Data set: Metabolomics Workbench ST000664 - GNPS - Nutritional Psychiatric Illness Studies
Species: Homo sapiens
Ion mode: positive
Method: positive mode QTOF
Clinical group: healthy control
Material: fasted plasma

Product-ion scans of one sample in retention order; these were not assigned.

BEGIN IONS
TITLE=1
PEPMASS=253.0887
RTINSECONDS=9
253.0892 73
237.1484 12
195.0363 999
152.9894 35
134.9778 73
116.9679 585
114.9493 24
92.9314 23
88.9364 18
59.0633 370
END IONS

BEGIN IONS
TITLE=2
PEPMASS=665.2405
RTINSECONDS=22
647.1948 928
629.1843 467
587.1765 543
529.1747 862
528.1651 159
511.1629 244
461.1268 209
443.1171 580
333.0872 544
315.1145 999
315.0781 492
298.0889 129
233.0775 146
188.0587 149
END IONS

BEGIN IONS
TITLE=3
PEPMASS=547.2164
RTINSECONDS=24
547.2114 190
530.1827 143
529.2096 125
464.9506 665
448.9769 332
382.9487 363
366.9728 96
300.9447 999
292.8744 91
284.9713 904
218.9435 423
202.9687 410
136.9410 529
120.9660 110
END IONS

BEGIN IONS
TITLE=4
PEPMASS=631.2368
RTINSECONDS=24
631.2341 999
532.9418 138
532.8248 125
513.2168 287
512.2021 169
466.9453 136
453.1696 121
368.9132 104
315.0966 177
299.1393 528
294.8728 174
292.8717 151
136.9385 118
112.8964 143
END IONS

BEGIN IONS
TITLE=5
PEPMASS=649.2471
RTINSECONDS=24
649.2446 999
632.2695 110
551.0902 171
550.9752 154
550.8910 103
550.7698 86
513.2158 91
469.2051 111
452.8018 85
316.9171 97
299.1376 306
294.8729 132
292.8835 125
136.9396 168
END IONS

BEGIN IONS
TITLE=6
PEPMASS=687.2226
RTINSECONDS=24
588.8470 143
588.8062 999
490.8327 423
483.1351 392
392.9040 461
392.8513 164
310.8478 260
308.8452 155
294.8751 474
292.8857 192
234.9152 298
212.8724 155
136.9396 281
114.8914 177
END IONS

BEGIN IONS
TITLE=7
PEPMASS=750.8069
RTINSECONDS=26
750.8018 747
652.8519 315
652.8220 651
594.8639 188
570.8292 602
554.8553 542
472.8525 345
456.8830 612
398.9162 203
316.9174 298
308.8542 192
292.8738 999
234.9129 192
136.9434 262
END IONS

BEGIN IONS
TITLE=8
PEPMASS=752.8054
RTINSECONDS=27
692.7745 839
654.8896 396
654.8029 803
572.8317 822
556.9099 629
556.8588 808
474.8548 648
458.8781 301
392.9081 999
376.9310 305
294.9354 448
294.8731 969
276.8956 330
234.9176 347
END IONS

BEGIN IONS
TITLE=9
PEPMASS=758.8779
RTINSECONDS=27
758.8824 999
660.9090 501
578.9041 982
562.9280 250
496.8937 316
480.9249 589
464.9419 173
398.9197 275
382.9514 238
316.9185 861
300.9473 369
234.9201 182
218.9426 324
136.9407 266
END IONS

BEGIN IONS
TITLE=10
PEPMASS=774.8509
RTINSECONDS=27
774.8505 999
676.8807 473
594.8738 617
578.8971 454
512.8757 142
496.9014 669
480.9196 279
414.8965 224
398.9232 303
316.9179 782
300.9427 184
234.9159 235
218.9430 225
136.9392 188
END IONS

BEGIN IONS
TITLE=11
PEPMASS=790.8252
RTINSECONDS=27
790.8339 999
692.8525 367
610.8476 661
594.8767 757
512.8721 611
496.9010 528
414.8946 397
398.9244 104
332.8936 466
316.9199 678
300.9438 147
234.9177 392
218.9437 248
136.9412 148
END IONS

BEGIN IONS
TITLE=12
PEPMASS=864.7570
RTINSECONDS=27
864.7666 999
766.7828 297
766.7477 192
668.8062 261
586.8422 245
586.7988 301
570.8245 599
488.8199 468
472.8734 247
472.8506 576
332.8877 242
316.9130 213
292.8753 557
234.9168 242
END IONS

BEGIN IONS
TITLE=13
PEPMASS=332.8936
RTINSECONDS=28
332.8945 150
272.9479 19
234.9182 732
136.9408 999
END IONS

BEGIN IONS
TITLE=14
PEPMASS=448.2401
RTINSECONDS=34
448.2415 999
431.2195 21
431.1938 25
430.2997 23
413.1929 34
388.0122 26
387.1749 132
311.1410 41
297.1305 27
291.1274 23
121.0635 23
105.0713 32
60.0673 41
59.0639 172
END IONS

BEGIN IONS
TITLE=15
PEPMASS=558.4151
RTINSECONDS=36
558.4185 999
541.3922 451
540.2856 11
414.2060 8
407.2998 6
367.2675 7
349.2689 10
291.2162 41
233.1733 57
175.1323 101
144.0976 8
117.0905 62
59.0517 46
57.0340 6
END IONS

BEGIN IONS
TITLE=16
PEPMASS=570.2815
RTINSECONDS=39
570.2849 999
568.4576 10
376.2745 13
376.2533 23
195.0363 902
177.1135 12
159.0128 13
152.9896 15
134.9789 18
116.9680 123
END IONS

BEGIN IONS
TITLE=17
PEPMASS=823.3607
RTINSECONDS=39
823.3690 335
448.3260 14
437.1918 999
434.3120 30
409.1607 261
END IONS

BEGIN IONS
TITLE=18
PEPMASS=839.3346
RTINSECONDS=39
839.3348 105
453.1663 999
425.1360 273
END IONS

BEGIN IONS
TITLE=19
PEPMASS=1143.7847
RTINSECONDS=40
1143.7844 164
768.5353 778
751.5061 274
393.2858 999
376.2598 556
END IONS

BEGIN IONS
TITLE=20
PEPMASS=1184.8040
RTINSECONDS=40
1184.8170 109
809.5618 296
434.3110 999
393.2868 16
376.2611 26
END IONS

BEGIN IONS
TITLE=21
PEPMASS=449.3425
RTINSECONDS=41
432.3285 365
432.3132 49
432.2930 74
414.3113 72
393.0913 71
393.0783 94
376.2543 999
225.1879 53
195.0335 83
194.1167 25
134.0958 83
120.0816 26
74.0981 656
73.0794 30
END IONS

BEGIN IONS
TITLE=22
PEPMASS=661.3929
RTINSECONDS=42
661.3975 403
644.1551 70
601.1839 17
467.1927 30
437.1994 238
376.2756 40
376.2598 87
286.1439 999
285.2339 47
201.0539 150
END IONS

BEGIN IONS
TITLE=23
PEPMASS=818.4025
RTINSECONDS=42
818.4081 205
432.2751 22
432.2362 459
415.2105 999
413.8892 13
404.2250 25
404.2046 53
387.1790 241
376.2534 50
331.1350 13
281.1367 26
267.1244 24
135.0814 27
119.0858 104
END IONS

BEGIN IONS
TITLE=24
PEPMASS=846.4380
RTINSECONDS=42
846.4368 235
460.2672 12
432.2377 491
430.8572 10
415.2112 999
397.2050 23
295.1244 17
281.1379 45
135.0807 25
119.0863 87
END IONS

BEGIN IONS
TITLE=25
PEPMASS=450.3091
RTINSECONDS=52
450.3040 999
433.3307 145
433.2096 99
433.1848 48
433.1513 251
432.3537 58
415.3177 89
409.1752 141
405.1493 98
394.0844 183
392.2644 45
391.1629 95
338.0255 58
59.0627 89
END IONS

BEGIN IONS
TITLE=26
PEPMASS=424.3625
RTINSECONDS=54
424.3581 576
407.3352 267
407.1558 999
389.2942 184
371.2916 150
371.2497 120
364.2223 119
351.0980 653
351.0750 175
347.0158 87
295.0289 174
239.1463 385
175.0177 72
89.0627 191
END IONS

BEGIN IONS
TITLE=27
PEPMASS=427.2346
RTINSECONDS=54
427.2337 999
409.3275 19
391.3296 6
373.9069 12
363.3380 18
59.0839 17
59.0633 344
END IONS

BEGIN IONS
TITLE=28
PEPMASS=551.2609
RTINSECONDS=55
551.2610 999
534.3904 36
515.3677 14
490.9356 116
386.1608 25
291.1875 11
261.0000 15
195.0331 17
120.0565 14
59.0639 95
END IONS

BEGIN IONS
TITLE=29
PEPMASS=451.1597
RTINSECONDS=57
451.1657 999
434.1901 162
434.1624 77
433.1562 135
395.1016 368
390.9810 62
387.1919 169
377.0918 111
339.0414 49
331.1302 306
326.8938 29
175.0167 79
147.0200 30
119.0845 53
END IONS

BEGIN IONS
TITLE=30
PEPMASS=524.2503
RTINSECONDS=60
524.2543 119
507.2275 89
451.1639 999
450.1514 20
433.1512 68
395.1026 252
394.0979 24
387.1947 93
386.3023 15
377.0874 50
339.0356 21
331.1294 145
321.0284 22
175.0135 19
END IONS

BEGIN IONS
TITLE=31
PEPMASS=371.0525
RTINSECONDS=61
371.0546 655
315.1400 999
268.2791 272
268.2629 932
259.0707 142
250.9560 70
195.0370 702
175.0176 293
116.9800 132
116.9689 231
59.0639 350
END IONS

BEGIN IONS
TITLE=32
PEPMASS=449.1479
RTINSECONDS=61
449.1465 822
393.0824 999
385.2921 26
337.0255 417
307.0004 92
260.9988 63
195.0296 37
163.0150 50
147.1194 71
69.0719 22
57.0717 59
END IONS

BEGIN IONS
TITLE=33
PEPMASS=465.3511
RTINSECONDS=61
465.3457 999
447.3497 203
447.3372 203
429.3635 66
429.3284 364
411.3329 518
385.2963 408
303.2347 56
279.2294 320
149.0891 117
116.9650 35
59.0635 496
END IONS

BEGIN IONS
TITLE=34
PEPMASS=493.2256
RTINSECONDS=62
493.2230 999
475.3744 42
420.2376 140
395.0926 77
364.1787 204
308.1204 34
195.0368 244
184.0746 26
59.0650 282
END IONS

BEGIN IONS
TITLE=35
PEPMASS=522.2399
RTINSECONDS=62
522.2411 322
505.2212 466
466.1750 24
449.1502 999
393.0884 395
385.1656 54
337.0260 188
265.1112 120
260.9977 27
260.9794 18
129.0557 16
119.0499 34
105.0712 120
END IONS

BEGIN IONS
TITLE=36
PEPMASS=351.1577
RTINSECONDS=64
351.1573 510
319.2212 46
295.0956 166
277.0887 999
259.0718 185
233.0614 253
232.9871 116
231.0823 56
231.0666 63
221.1002 81
203.0870 46
202.0802 62
193.0637 678
133.0310 55
END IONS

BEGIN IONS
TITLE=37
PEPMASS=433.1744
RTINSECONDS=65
416.2635 759
416.2209 399
416.2100 496
415.3037 117
388.1627 113
304.2007 50
294.8679 147
286.0681 194
281.1459 192
256.9646 229
240.0738 177
135.0795 188
119.0867 999
83.0567 52
END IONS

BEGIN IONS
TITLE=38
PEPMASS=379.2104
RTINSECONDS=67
318.9747 375
274.9717 224
258.9827 193
258.9572 145
256.9620 313
214.9547 999
196.9412 63
172.9391 39
149.0220 793
121.0266 66
101.0603 181
100.1153 90
59.0658 46
END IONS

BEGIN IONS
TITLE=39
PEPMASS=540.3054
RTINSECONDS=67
540.3087 999
523.3854 47
505.3849 77
487.3743 121
481.2322 586
480.3113 45
477.3935 224
437.1967 29
335.2613 94
327.2015 62
274.2703 68
146.9861 17
119.0474 15
104.1078 66
END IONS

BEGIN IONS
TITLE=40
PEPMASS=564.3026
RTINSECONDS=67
547.3240 91
547.3075 45
519.2308 133
505.3087 175
505.2502 546
505.2268 999
443.9984 164
399.1747 117
279.1254 32
133.0719 90
104.1061 79
60.0660 60
59.0619 88
END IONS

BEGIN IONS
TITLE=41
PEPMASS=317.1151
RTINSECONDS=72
317.1142 999
282.2512 214
264.2430 38
256.9621 626
246.2370 36
236.2439 36
214.9542 102
196.9168 98
149.0301 85
98.9760 69
97.1029 91
END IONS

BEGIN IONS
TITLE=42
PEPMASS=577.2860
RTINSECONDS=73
577.2861 999
575.5638 23
575.4725 23
560.3856 71
473.0135 7
453.1656 61
402.9929 6
239.0020 7
59.0630 68
END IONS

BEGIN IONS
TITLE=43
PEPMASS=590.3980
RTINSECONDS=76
590.3986 558
581.8929 57
544.0927 25
537.4172 25
532.3889 88
531.2460 999
530.3085 25
510.4339 98
441.3118 23
407.2527 27
385.2738 48
177.1188 32
146.9797 35
104.1084 101
END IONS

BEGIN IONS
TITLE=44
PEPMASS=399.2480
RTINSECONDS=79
399.2477 999
338.9700 222
299.1702 108
299.1577 339
297.1472 26
296.2985 51
296.2830 39
274.9759 50
256.9662 153
199.0842 42
199.0709 139
143.0072 27
101.0958 15
98.9869 15
END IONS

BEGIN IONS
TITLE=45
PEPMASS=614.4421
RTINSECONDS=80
597.4149 282
597.3973 66
597.1660 22
569.2504 64
555.1640 42
532.2786 21
415.2570 247
227.1987 999
177.1167 42
133.0847 122
95.0894 26
89.0631 42
END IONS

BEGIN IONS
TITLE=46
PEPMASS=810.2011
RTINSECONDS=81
810.2024 925
793.5356 17
667.3875 15
616.1731 999
557.1619 34
END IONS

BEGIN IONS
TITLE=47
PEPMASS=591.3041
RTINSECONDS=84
591.3058 999
574.3989 197
533.3502 52
532.2703 14
532.2479 45
531.3361 14
449.1376 14
292.2369 46
291.2312 28
248.2141 15
177.1144 15
133.0853 38
89.0601 16
59.0631 83
END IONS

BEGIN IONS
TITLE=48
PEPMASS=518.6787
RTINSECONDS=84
483.3546 824
465.2752 202
455.1852 400
438.3732 294
421.3556 96
184.0720 999
104.1058 143
END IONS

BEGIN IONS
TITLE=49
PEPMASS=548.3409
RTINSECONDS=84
548.3353 999
505.2308 107
503.2546 31
425.2669 7
286.1113 12
184.0741 436
124.9978 21
86.0991 13
END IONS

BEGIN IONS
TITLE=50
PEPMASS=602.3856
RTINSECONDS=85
602.3883 95
544.3365 999
526.3307 50
486.2785 10
184.0739 121
104.1074 43
END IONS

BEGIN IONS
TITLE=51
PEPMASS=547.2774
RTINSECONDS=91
547.2791 999
530.3779 232
529.3636 34
487.0330 38
404.2321 41
383.1326 32
292.2336 27
291.2329 32
248.2128 29
185.0767 67
184.0737 293
177.1088 33
133.0877 27
59.0637 165
END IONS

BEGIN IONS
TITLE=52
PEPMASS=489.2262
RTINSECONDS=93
489.2285 999
429.1615 37
409.3665 27
392.3352 44
383.1555 72
369.1696 70
294.9965 23
249.1113 53
237.0847 25
229.0807 34
195.0348 48
119.0504 87
105.0710 282
59.0630 80
END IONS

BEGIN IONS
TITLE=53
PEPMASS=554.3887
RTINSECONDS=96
554.3936 108
519.4018 16
496.3397 999
478.3277 51
184.0739 264
104.1071 14
END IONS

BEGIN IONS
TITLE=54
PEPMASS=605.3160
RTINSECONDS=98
605.3214 407
588.4148 21
547.3569 999
546.3583 157
529.3514 67
520.3240 26
461.2540 14
448.2631 21
411.0486 104
217.0200 148
185.0834 21
184.0739 84
104.1109 15
59.0630 34
END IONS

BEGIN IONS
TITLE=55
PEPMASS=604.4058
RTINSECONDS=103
604.4062 66
587.4330 19
587.4103 44
546.3526 999
544.3380 15
528.3453 52
507.3220 15
460.2477 15
305.2506 20
184.0731 114
104.1080 16
END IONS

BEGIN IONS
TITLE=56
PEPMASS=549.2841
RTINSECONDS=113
549.2871 999
547.5667 6
531.4454 7
493.2335 6
493.2164 6
491.2344 13
435.1682 25
355.2794 6
229.0055 6
195.0367 29
184.0744 30
183.0378 6
59.0628 159
END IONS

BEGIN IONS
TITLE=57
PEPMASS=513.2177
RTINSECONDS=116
513.2180 999
496.4143 27
496.3881 21
478.4070 13
457.1528 997
453.1430 29
337.1916 17
319.2096 24
319.1938 105
250.9884 44
232.9822 119
187.0117 17
184.0719 21
146.8760 21
END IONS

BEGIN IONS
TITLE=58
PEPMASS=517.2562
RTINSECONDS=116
517.2567 999
397.1695 92
319.2099 66
263.1257 15
239.1573 28
236.9819 28
119.0878 268
105.0678 38
END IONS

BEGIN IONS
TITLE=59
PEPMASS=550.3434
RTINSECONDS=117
550.3482 999
533.3878 89
447.2428 82
436.1717 135
229.0091 137
221.0920 58
184.0722 983
145.1062 47
100.1163 52
60.0631 227
59.0634 912
END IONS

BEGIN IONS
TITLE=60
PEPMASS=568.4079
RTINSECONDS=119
533.4641 11
533.4484 24
523.3680 18
523.3440 11
510.3518 999
510.2945 11
509.2738 28
509.2513 23
508.3363 11
507.2089 19
492.3425 50
184.0735 299
125.0030 19
104.1088 14
END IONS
